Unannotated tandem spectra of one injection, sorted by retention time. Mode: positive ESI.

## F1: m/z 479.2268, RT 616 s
479.2257|999
169.0253|81
156.9622|62
112.9990|58
476.2786|44
342.3073|43
134.9824|38
187.0398|33
365.2955|26
208.0368|25
367.3085|24
187.1682|23
393.9073|23
280.0918|22
445.2515|22
125.0132|22
260.9814|22
363.1791|22
117.0692|22
137.0909|22
268.9701|22
373.1373|21

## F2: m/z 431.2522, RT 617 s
112.9994|999
169.0251|996
431.2486|330
191.0078|122
147.0468|121
169.0578|114
95.0838|96
94.9865|95
359.1823|85
170.0281|85
134.9885|70
200.9363|69
164.0198|65
352.1721|61
318.1397|60
144.1047|57
234.1198|57
151.9911|56
337.2922|56
118.9803|55
167.0067|54
189.0927|54

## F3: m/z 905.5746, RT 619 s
341.2992|999
169.0232|652
435.2811|299
342.3021|145
475.2735|127
473.2542|86
436.2831|82
339.2825|74
433.2668|66
497.2600|64
112.9989|63
187.0362|55
343.3080|48
129.1022|42
170.0261|41
265.2451|36
447.2079|35
267.2647|33
498.2517|31
311.2905|29
453.2329|29
453.2900|28

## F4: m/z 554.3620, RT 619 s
554.3657|999
341.2957|327
285.9532|287
342.2997|214
301.1346|212
369.3315|188
169.0238|185
447.2837|168
389.2478|153
129.1008|141
146.0906|139
203.0333|133
239.9423|133
134.0921|130
211.9085|128
314.2026|126
388.1802|126
106.0634|122
224.1525|122
372.2279|122
551.8477|122
414.3451|119

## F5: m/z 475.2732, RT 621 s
475.2725|999
341.2998|518
134.9793|449
342.3013|162
209.0168|135
473.2566|108
339.2850|76
382.2903|63
381.2940|52
169.0216|51
443.2463|42
285.2733|41
340.2839|38
457.2628|37
267.2612|36
365.2993|33
341.3614|31
343.3010|30
379.2742|29
176.9885|29
447.2451|28
95.0834|28

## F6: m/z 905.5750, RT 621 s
341.2995|999
169.0236|752
435.2806|325
342.3044|206
339.2846|123
112.9981|91
475.2718|85
187.0343|81
457.2628|63
436.2852|62
340.2891|52
267.2640|45
343.3040|45
453.2220|43
473.2530|37
170.0254|35
497.2493|34
433.2619|34
437.2873|30
469.2180|25
167.1769|22

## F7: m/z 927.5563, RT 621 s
475.2728|999
476.2760|239
473.2550|120
341.2999|70
134.9796|53
474.2617|24
477.2758|23

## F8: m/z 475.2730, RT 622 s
475.2721|999
341.3000|670
134.9799|372
342.3029|154
209.0166|128
473.2583|89
381.2914|81
457.2595|58
382.2926|45
176.9879|41
339.2867|39
150.9442|34
135.1144|32
363.2812|31
112.9979|30
365.2972|30
285.2722|29
343.3047|26
95.0834|23
443.2461|21
121.0995|20
149.1284|20

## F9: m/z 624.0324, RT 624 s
622.0286|999
540.0052|116
477.9881|57
558.0148|41
393.9682|37
475.9917|34
455.9858|31
331.9515|27
541.0074|24
624.0322|24
415.9705|22
413.9752|22

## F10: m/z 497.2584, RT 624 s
497.2571|999
465.2361|505
156.9632|451
169.0240|201
322.3477|163
495.1585|157
341.3040|150
323.3490|140
467.2430|137
466.2326|130
415.3407|129
156.9964|120
124.9364|119
495.3944|113
154.9360|106
337.2261|100
167.1453|96
352.2837|92
212.9894|88
290.0590|83
159.1105|81
112.9994|79

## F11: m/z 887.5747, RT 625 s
169.0258|999
341.3035|425
435.2851|290
475.2755|166
342.3076|122
187.0346|122
433.2672|81
112.9979|72
170.0283|62
436.2921|49
339.2852|49
437.2935|43
341.3607|39
476.2795|38
327.2872|31
249.2568|30
267.2639|30
184.0706|29
497.2635|29
237.1219|27
477.2798|27
187.0755|25

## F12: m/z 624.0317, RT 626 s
622.0283|999
540.0040|123
477.9872|44
558.0143|37
475.9907|33
393.9694|29
415.9699|23
455.9864|23
624.0295|23
331.9523|20

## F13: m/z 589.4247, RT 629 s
589.4267|999
242.9560|61
202.9360|46
270.7953|40
271.1421|39
509.2122|39
253.9611|38
260.9647|38
558.0037|37
210.9306|36
451.1734|35
550.5283|33
102.0676|33
133.0871|33
283.1404|33
148.9698|32
160.0145|32
243.9565|32
305.2744|31
362.0886|31
191.0139|31
463.0589|31

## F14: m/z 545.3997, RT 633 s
545.4008|999
543.3416|50
240.9512|48
494.0095|41
363.9824|40
506.2160|40
249.0843|38
507.2017|37
537.3763|37
223.9544|36
283.2627|36
190.1714|35
366.2538|35
305.2433|35
449.2043|35
339.2076|33
112.9984|32
354.2003|32
462.2552|32
199.1313|31
234.1440|31
434.6861|31

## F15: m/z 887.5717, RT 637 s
169.0261|999
341.3016|695
435.2837|386
112.9997|205
475.2753|194
342.3071|166
187.0358|163
433.2757|110
476.2801|105
170.0284|100
750.4837|76
283.2610|74
166.1677|73
446.2417|71
437.3061|67
188.0339|64
107.0843|63
168.9595|62
280.9606|61
341.6935|60
219.9132|58
267.2909|58

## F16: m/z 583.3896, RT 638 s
583.3878|999
169.0254|122
558.0073|112
301.1355|111
505.3277|106
155.0053|98
331.1976|95
447.2955|95
563.3793|94
149.8932|89
206.7797|86
156.1831|85
501.3823|84
258.8981|82
341.3047|82
139.1137|80
132.1110|77
133.0894|77
260.9587|77
146.0943|76
168.8509|75
436.2831|75

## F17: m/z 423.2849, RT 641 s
113.0001|999
169.0261|769
313.2695|437
155.0090|276
187.0393|150
139.0153|144
184.9502|144
257.2440|132
131.0027|125
154.9806|116
337.1910|108
322.8618|106
94.9848|102
185.0124|102
170.0314|100
293.8564|100
423.2863|94
224.9828|92
323.2298|92
293.1684|91
336.1958|91
209.0768|89

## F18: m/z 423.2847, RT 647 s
169.0251|999
113.0010|830
313.2713|400
155.0094|210
135.1150|192
150.9436|181
214.0078|150
171.0094|141
270.7627|134
151.0097|132
278.9683|129
257.0910|127
204.9869|115
225.0006|115
287.1179|115
145.1086|113
204.0278|111
311.9547|111
315.2160|111
142.9995|109
172.1133|109
261.9487|109

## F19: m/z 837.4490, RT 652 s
242.9523|999
509.2116|584
324.9968|518
210.9286|481
367.1953|463
341.3014|441
170.9944|411
385.1679|398
481.2645|396
510.2127|350
507.2085|321
282.9610|317
482.2622|310
199.0173|300
387.1569|300
243.9524|293
239.9589|280
525.2223|262
527.2245|258
140.9827|256
383.1632|240
209.0151|238

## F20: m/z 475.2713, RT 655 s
475.2701|999
341.2975|619
134.9787|341
209.0143|219
342.3047|147
169.0214|143
363.1642|129
251.0451|121
307.1024|105
457.2545|100
397.3166|71
382.2862|69
443.2404|67
343.1891|66
381.2914|65
367.3176|64
285.2763|60
176.9872|53
473.2509|48
308.1020|47
252.0426|46
286.2888|45

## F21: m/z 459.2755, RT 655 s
459.2761|999
367.3109|277
134.9793|261
169.0235|230
191.0044|200
112.9983|143
365.2937|105
363.2716|62
427.2473|62
457.2560|59
442.2724|59
366.2955|58
419.1021|55
257.0614|52
168.9955|51
240.9598|51
268.9229|51
252.9508|50
429.4319|50
186.9861|50
114.0247|49
234.9312|49

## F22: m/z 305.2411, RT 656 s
119.0825|999
133.0980|854
147.1128|845
121.0982|836
105.0675|814
107.0835|765
161.1292|665
305.2396|513
131.0827|511
135.1140|462
221.1488|424
91.0522|394
203.1372|385
175.1437|380
117.0676|375
145.0976|359
109.0984|324
157.0973|322
161.0924|320
143.0823|300
95.0831|293
185.1275|283

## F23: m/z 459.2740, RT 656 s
459.2740|999
191.0034|297
365.2927|254
367.3057|209
134.9785|200
112.9974|116
427.2455|70
169.0199|60
152.9872|50
254.9172|49
443.2923|49
233.1492|48
165.0901|47
246.9292|45
209.0229|44
202.0301|41
192.0076|41
354.1513|40
368.3169|39
170.9940|37
338.2100|37
420.1129|35

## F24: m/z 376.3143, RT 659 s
376.3145|999
334.1638|186
335.1633|118
223.0425|79
220.0264|70
337.2035|68
209.0654|65
144.0080|62
175.0582|59
153.0773|58
98.9958|56
168.0215|56
284.1258|56
332.1326|56
205.0296|53
161.1367|52
331.1588|51
356.3744|51
146.1124|51
241.0759|51
255.1358|51
336.1928|51

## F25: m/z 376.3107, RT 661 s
376.3093|999
334.1630|166
335.1593|165
333.1424|156
336.1610|132
174.9840|126
185.0066|112
337.1974|102
155.0046|92
357.2236|89
194.0363|81
105.0700|80
265.0839|80
98.9870|79
170.9938|79
150.9414|73
198.0272|71
264.0823|71
111.9266|70
162.9622|70
158.9325|67
225.0356|67

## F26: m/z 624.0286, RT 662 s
622.0231|999
539.9997|124
477.9829|50
558.0092|46
475.9881|30
393.9647|29
455.9803|28
624.0258|26

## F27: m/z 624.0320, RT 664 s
622.0292|999
540.0045|118
477.9873|50
393.9697|45
558.0149|41
475.9928|30
413.9757|27
624.0314|24
415.9706|22
455.9863|21
331.9531|21

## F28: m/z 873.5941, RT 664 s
169.0257|999
437.3009|198
112.9990|165
439.3130|87
325.3090|72
438.3028|47
613.1642|44
111.1161|41
187.0383|40
95.0864|37
341.2959|37
123.1165|36
169.1921|35
267.2663|34
170.0297|34
327.3220|29
249.2523|28
251.2947|28
177.1144|28
44.9753|28
544.7510|27
149.1379|26

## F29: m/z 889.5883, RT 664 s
169.0253|999
341.3038|929
112.9996|195
435.2847|186
436.2906|150
342.3077|133
187.0378|98
327.3159|78
339.2838|73
340.2898|72
170.0288|66
343.3135|62
303.2358|61
338.1541|54
267.2677|51
439.3150|50
459.2829|50
251.2695|49
206.1143|47
447.2542|46
89.9570|45
159.9794|45

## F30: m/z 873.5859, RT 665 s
169.0244|999
437.2971|232
112.9977|199
439.3136|146
327.3198|77
125.1315|70
438.3040|66
170.0258|65
325.3033|59
171.0271|54
169.0517|52
249.2532|51
94.9848|46
341.3042|38
491.2713|37
86.9836|36
343.0781|34
440.3084|34
475.2699|34
97.0989|32
187.0409|32
115.0044|32

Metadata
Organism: Homo sapiens
Mass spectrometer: maXis
Preparation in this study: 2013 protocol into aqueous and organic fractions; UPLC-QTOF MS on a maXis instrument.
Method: aqueous extract, maXis
Material: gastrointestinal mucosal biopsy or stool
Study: Human dataset
Keywords: Human, Gastrointestinal tract
